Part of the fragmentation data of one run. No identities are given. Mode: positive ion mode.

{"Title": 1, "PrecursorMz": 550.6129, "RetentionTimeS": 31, "ms2": [[129.099, 0.215], [136.070, 0.165], [138.056, 0.205], [155.078, 0.248], [166.078, 0.188], [181.093, 0.201], [187.102, 0.532], [189.084, 0.207], [189.117, 0.264], [197.088, 0.293], [201.118, 0.274], [209.087, 0.171], [226.147, 0.167], [229.114, 1.000], [230.115, 0.169], [244.125, 0.234], [286.130, 0.493], [308.113, 0.201]]}

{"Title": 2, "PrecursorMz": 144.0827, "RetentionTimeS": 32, "ms2": [[46.934, 0.108], [82.054, 0.221], [84.069, 0.662], [84.948, 0.131], [85.005, 0.112], [85.052, 0.924], [86.055, 0.092], [94.982, 0.090], [96.996, 0.131], [97.991, 0.094], [103.035, 0.096], [112.005, 0.495], [113.013, 1.000], [114.018, 0.237], [122.004, 0.129], [124.972, 0.108], [126.018, 0.622], [128.042, 0.082]]}

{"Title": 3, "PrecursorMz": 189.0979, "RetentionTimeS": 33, "ms2": [[77.031, 0.026], [86.088, 0.040], [94.052, 0.131], [95.035, 0.057], [95.052, 0.034], [96.037, 0.022], [112.059, 1.000], [113.043, 0.023], [113.063, 0.121], [120.064, 0.029], [121.063, 0.040], [130.068, 0.170], [132.060, 0.046], [132.081, 0.023], [146.070, 0.026], [160.053, 0.100], [170.060, 0.035], [189.098, 0.044]]}

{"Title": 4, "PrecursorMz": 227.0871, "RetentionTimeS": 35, "ms2": [[82.058, 0.304], [84.039, 0.485], [84.076, 0.242], [113.025, 0.167], [116.062, 1.000], [120.072, 0.320], [125.063, 0.333], [125.097, 0.164], [127.077, 0.480], [128.059, 0.260], [129.093, 0.158], [136.066, 0.173], [153.091, 0.312], [154.062, 0.226], [181.083, 0.948], [182.087, 0.173], [209.079, 0.151], [209.117, 0.317]]}

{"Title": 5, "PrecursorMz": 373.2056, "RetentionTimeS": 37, "ms2": [[82.064, 0.270], [86.092, 0.156], [101.067, 0.125], [116.066, 0.208], [127.083, 1.000], [128.066, 0.138], [130.044, 0.137], [153.097, 0.774], [172.103, 0.426], [181.092, 0.399], [198.117, 0.265], [199.102, 0.616], [201.116, 0.237], [215.142, 0.156], [225.128, 0.154], [226.112, 0.137], [243.138, 0.192], [244.122, 0.225]]}

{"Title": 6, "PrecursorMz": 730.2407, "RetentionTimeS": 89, "ms2": [[120.043, 0.051], [138.056, 0.049], [148.042, 0.061], [162.075, 0.046], [168.064, 0.068], [178.072, 1.000], [179.075, 0.086], [186.075, 0.046], [196.062, 0.045], [214.069, 0.050], [259.091, 0.042], [295.097, 0.043], [297.110, 0.222], [327.120, 0.080], [343.114, 0.080], [388.133, 0.042], [454.144, 0.053], [730.243, 0.172]]}

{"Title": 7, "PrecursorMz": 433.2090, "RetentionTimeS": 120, "ms2": [[84.079, 0.380], [116.067, 0.332], [120.079, 0.827], [123.076, 0.382], [126.054, 0.316], [127.090, 0.504], [138.059, 0.425], [143.080, 0.916], [162.075, 0.334], [166.085, 0.557], [171.075, 1.000], [195.075, 0.368], [201.123, 0.373], [223.105, 0.813], [227.141, 0.334], [256.206, 0.348], [336.154, 0.984], [433.208, 0.334]]}

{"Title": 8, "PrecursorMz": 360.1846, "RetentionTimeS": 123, "ms2": [[84.082, 0.067], [86.097, 0.047], [129.100, 0.096], [132.080, 0.048], [137.024, 1.000], [138.026, 0.123], [146.164, 0.076], [166.087, 0.049], [182.127, 0.109], [183.113, 0.067], [194.082, 0.755], [195.085, 0.093], [197.125, 0.052], [199.105, 0.062], [265.153, 0.103], [282.182, 0.120], [285.144, 0.097], [302.172, 0.102]]}

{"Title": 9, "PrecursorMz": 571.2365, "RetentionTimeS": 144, "ms2": [[116.068, 0.063], [126.053, 0.061], [127.082, 0.063], [129.099, 0.121], [132.063, 0.116], [138.050, 0.177], [143.079, 0.079], [155.077, 0.164], [171.074, 0.148], [245.106, 0.101], [266.106, 0.069], [286.095, 0.102], [302.131, 0.090], [346.129, 0.129], [428.180, 0.113], [474.184, 0.372], [475.189, 0.102], [571.233, 1.000]]}

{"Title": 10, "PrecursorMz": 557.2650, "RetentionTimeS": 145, "ms2": [[115.081, 1.000], [127.080, 0.216], [128.100, 0.258], [129.096, 0.183], [138.048, 0.218], [155.075, 0.319], [156.093, 0.164], [171.068, 0.149], [172.100, 0.451], [173.082, 0.175], [229.107, 0.193], [251.103, 0.143], [269.111, 0.884], [270.127, 0.182], [271.116, 0.168], [287.120, 0.556], [402.179, 0.141], [557.265, 0.307]]}

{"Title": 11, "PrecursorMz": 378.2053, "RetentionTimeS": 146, "ms2": [[84.042, 0.509], [86.092, 0.369], [101.065, 0.377], [116.066, 0.496], [120.075, 1.000], [127.080, 0.466], [128.067, 0.336], [129.096, 0.959], [152.063, 0.381], [154.054, 0.340], [158.088, 0.409], [175.108, 0.610], [181.095, 0.362], [199.096, 0.675], [199.172, 0.405], [215.127, 0.567], [227.091, 0.358], [303.163, 0.593]]}

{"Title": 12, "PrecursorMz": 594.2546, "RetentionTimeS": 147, "ms2": [[120.074, 0.590], [127.080, 0.087], [133.053, 0.107], [138.047, 0.156], [144.057, 0.087], [162.067, 0.084], [171.068, 0.074], [175.077, 0.098], [186.069, 0.067], [186.114, 0.069], [201.112, 0.175], [217.085, 0.240], [234.103, 0.191], [245.079, 0.173], [262.105, 1.000], [263.108, 0.113], [316.152, 0.103], [361.166, 0.131]]}

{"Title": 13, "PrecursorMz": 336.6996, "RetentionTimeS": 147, "ms2": [[86.092, 0.853], [95.053, 0.268], [102.048, 0.319], [110.062, 0.256], [120.074, 0.462], [127.079, 0.324], [129.096, 0.462], [130.078, 0.531], [143.111, 0.287], [147.104, 0.531], [155.073, 0.652], [160.066, 0.235], [173.084, 1.000], [183.066, 0.279], [201.077, 0.296], [215.125, 0.661], [243.123, 0.566], [314.153, 0.266]]}

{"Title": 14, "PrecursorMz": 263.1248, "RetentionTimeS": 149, "ms2": [[84.076, 0.054], [103.047, 0.266], [110.063, 0.036], [116.064, 0.287], [117.065, 0.041], [118.060, 0.042], [120.074, 1.000], [121.077, 0.086], [129.094, 0.034], [130.080, 0.049], [146.051, 0.059], [152.051, 0.033], [160.108, 0.056], [163.113, 0.035], [170.058, 0.091], [170.088, 0.047], [171.063, 0.043], [187.110, 0.033]]}

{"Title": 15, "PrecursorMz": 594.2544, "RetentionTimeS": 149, "ms2": [[120.074, 0.753], [127.078, 0.337], [129.094, 0.288], [136.058, 0.184], [138.046, 0.460], [144.058, 0.213], [162.067, 0.377], [171.067, 0.195], [186.068, 0.222], [187.133, 0.184], [189.078, 0.250], [199.060, 0.192], [201.115, 0.256], [217.081, 0.428], [234.109, 0.352], [245.081, 0.392], [262.104, 1.000], [361.166, 0.198]]}

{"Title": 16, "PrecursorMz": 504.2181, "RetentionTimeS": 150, "ms2": [[120.073, 0.700], [127.080, 0.410], [129.094, 0.214], [132.058, 0.288], [136.068, 0.145], [138.047, 0.259], [143.076, 0.145], [155.074, 0.597], [171.068, 0.159], [171.140, 0.125], [191.107, 0.204], [201.111, 0.200], [214.146, 0.131], [215.128, 0.180], [219.100, 0.177], [229.106, 1.000], [286.125, 0.322], [403.080, 0.167]]}

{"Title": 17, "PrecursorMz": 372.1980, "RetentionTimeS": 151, "ms2": [[84.077, 0.201], [86.091, 0.183], [102.048, 0.240], [110.064, 0.225], [113.065, 0.142], [115.078, 0.207], [116.064, 0.303], [120.073, 0.252], [127.080, 0.152], [129.095, 1.000], [137.015, 0.144], [141.058, 0.286], [153.095, 0.161], [159.068, 0.179], [167.098, 0.217], [203.094, 0.176], [270.093, 0.329], [288.101, 0.158]]}

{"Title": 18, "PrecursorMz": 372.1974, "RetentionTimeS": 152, "ms2": [[86.090, 0.639], [102.049, 0.451], [110.064, 0.264], [115.078, 0.457], [116.064, 0.554], [127.079, 0.542], [129.095, 1.000], [137.016, 0.369], [141.058, 0.582], [143.112, 0.341], [181.088, 0.261], [183.142, 0.297], [199.099, 0.322], [203.091, 0.348], [215.129, 0.330], [224.025, 0.430], [226.110, 0.306], [270.093, 0.702]]}

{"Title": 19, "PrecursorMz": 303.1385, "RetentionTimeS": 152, "ms2": [[84.039, 0.182], [86.092, 0.710], [102.048, 0.242], [110.064, 0.331], [120.074, 0.604], [128.100, 0.592], [129.094, 0.356], [130.044, 0.386], [130.057, 0.269], [133.069, 0.183], [146.054, 0.535], [148.051, 0.254], [159.024, 0.225], [159.082, 0.377], [177.035, 0.236], [188.060, 1.000], [189.062, 0.204], [275.053, 0.179]]}

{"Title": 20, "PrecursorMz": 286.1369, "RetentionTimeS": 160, "ms2": [[84.068, 0.322], [86.048, 0.110], [103.040, 0.114], [110.055, 0.179], [116.054, 0.115], [120.065, 0.160], [127.069, 1.000], [129.088, 0.183], [132.046, 0.218], [146.077, 0.158], [153.116, 0.113], [155.059, 0.286], [159.065, 0.117], [167.051, 0.101], [176.998, 0.159], [183.125, 0.140], [185.144, 0.094], [229.122, 0.548]]}

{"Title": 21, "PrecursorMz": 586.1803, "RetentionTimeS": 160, "ms2": [[110.056, 0.948], [120.064, 0.203], [127.068, 0.105], [155.060, 0.115], [171.053, 0.094], [181.083, 0.692], [209.075, 1.000], [210.077, 0.121], [229.088, 0.167], [262.094, 0.106], [306.077, 0.518], [309.099, 0.239], [324.085, 0.829], [325.088, 0.135], [443.141, 0.270], [471.132, 0.357], [472.133, 0.153], [586.180, 0.244]]}

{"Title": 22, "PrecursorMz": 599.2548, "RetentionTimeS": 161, "ms2": [[112.075, 0.076], [115.074, 0.074], [116.058, 0.101], [128.094, 0.123], [129.089, 0.078], [138.042, 0.078], [155.068, 0.084], [197.084, 0.111], [214.107, 0.077], [232.117, 0.118], [312.100, 0.243], [329.161, 0.471], [330.163, 0.106], [444.176, 0.290], [445.179, 0.082], [484.202, 0.105], [502.213, 0.109], [599.255, 1.000]]}

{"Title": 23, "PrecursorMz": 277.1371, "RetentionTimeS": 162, "ms2": [[91.048, 0.216], [92.043, 0.218], [107.042, 0.855], [108.037, 0.646], [119.041, 0.256], [120.074, 0.131], [121.056, 0.083], [122.064, 0.086], [124.079, 0.846], [136.067, 1.000], [137.070, 0.092], [156.001, 0.314], [160.065, 0.157], [171.101, 0.158], [186.022, 0.310], [204.030, 0.317], [204.126, 0.202], [213.100, 0.173]]}

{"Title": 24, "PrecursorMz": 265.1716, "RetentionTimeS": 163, "ms2": [[84.075, 0.332], [86.090, 0.067], [101.102, 0.059], [103.046, 0.145], [120.073, 0.468], [129.094, 1.000], [136.066, 0.067], [139.077, 0.098], [149.097, 0.147], [169.085, 0.073], [177.010, 0.067], [186.113, 0.165], [195.080, 0.093], [195.098, 0.096], [204.122, 0.058], [231.110, 0.061], [243.153, 0.081], [260.178, 0.057]]}

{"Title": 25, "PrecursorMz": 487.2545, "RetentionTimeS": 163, "ms2": [[86.053, 0.175], [86.090, 0.427], [116.062, 0.186], [120.074, 0.228], [129.095, 0.369], [136.066, 0.236], [156.101, 0.183], [171.101, 0.188], [172.087, 0.189], [175.108, 0.407], [183.102, 0.185], [201.111, 0.343], [211.131, 0.855], [229.103, 0.394], [255.087, 0.168], [271.160, 0.302], [387.246, 0.199], [487.255, 1.000]]}

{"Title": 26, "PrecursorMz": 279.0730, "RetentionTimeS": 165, "ms2": [[92.043, 0.227], [95.055, 0.093], [107.042, 0.353], [108.037, 0.806], [110.064, 0.085], [120.072, 0.245], [122.062, 0.140], [124.079, 1.000], [125.082, 0.103], [130.056, 0.087], [132.072, 0.143], [136.066, 0.324], [156.001, 0.317], [160.065, 0.229], [186.022, 0.313], [204.029, 0.467], [213.099, 0.285], [214.101, 0.080]]}

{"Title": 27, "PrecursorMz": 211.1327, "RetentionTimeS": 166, "ms2": [[86.090, 0.156], [98.054, 0.292], [110.055, 0.045], [112.019, 0.046], [114.084, 0.130], [126.071, 0.046], [127.077, 0.037], [137.063, 0.073], [138.120, 0.395], [139.122, 0.051], [153.057, 0.232], [154.065, 1.000], [155.068, 0.125], [155.145, 0.106], [183.138, 0.247], [184.140, 0.043], [194.106, 0.041], [211.131, 0.250]]}

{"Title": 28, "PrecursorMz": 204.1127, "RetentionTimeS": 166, "ms2": [[92.018, 0.020], [94.034, 0.028], [108.003, 0.013], [109.043, 0.047], [117.057, 0.012], [119.028, 0.520], [120.029, 0.034], [120.072, 0.023], [136.054, 1.000], [137.037, 0.081], [137.054, 0.099], [138.044, 0.018], [148.053, 0.187], [149.053, 0.028], [150.110, 0.017], [157.064, 0.024], [170.070, 0.019], [204.110, 0.012]]}

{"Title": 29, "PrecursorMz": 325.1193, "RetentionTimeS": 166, "ms2": [[120.073, 0.311], [121.077, 0.123], [129.096, 0.066], [136.067, 0.065], [141.015, 0.066], [144.070, 0.105], [145.069, 0.081], [146.087, 0.085], [147.083, 0.137], [153.096, 0.070], [159.020, 0.069], [163.076, 0.086], [173.060, 0.166], [175.076, 0.148], [182.037, 0.275], [191.070, 1.000], [192.072, 0.070], [208.016, 0.163]]}

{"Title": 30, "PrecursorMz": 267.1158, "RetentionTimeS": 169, "ms2": [[84.075, 0.359], [103.048, 0.305], [110.064, 0.381], [120.038, 0.275], [120.073, 1.000], [121.076, 0.412], [129.094, 0.394], [149.100, 0.432], [159.023, 0.326], [170.049, 0.351], [177.031, 0.287], [177.090, 0.295], [195.092, 0.245], [196.084, 0.293], [198.045, 0.456], [216.049, 0.287], [220.086, 0.267], [222.099, 0.236]]}

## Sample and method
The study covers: Staphylococcus aureus, Staphylococcus haemolyticus, Acinetobacter pittii, Pantoea conspicua
Acquired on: maXis
This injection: extract: 50% methanol; method: C18 reversed phase, positive mode, maXis Impact; material: bacterial isolate extract
Study: Metabolome vs Metagenome Project
Accession: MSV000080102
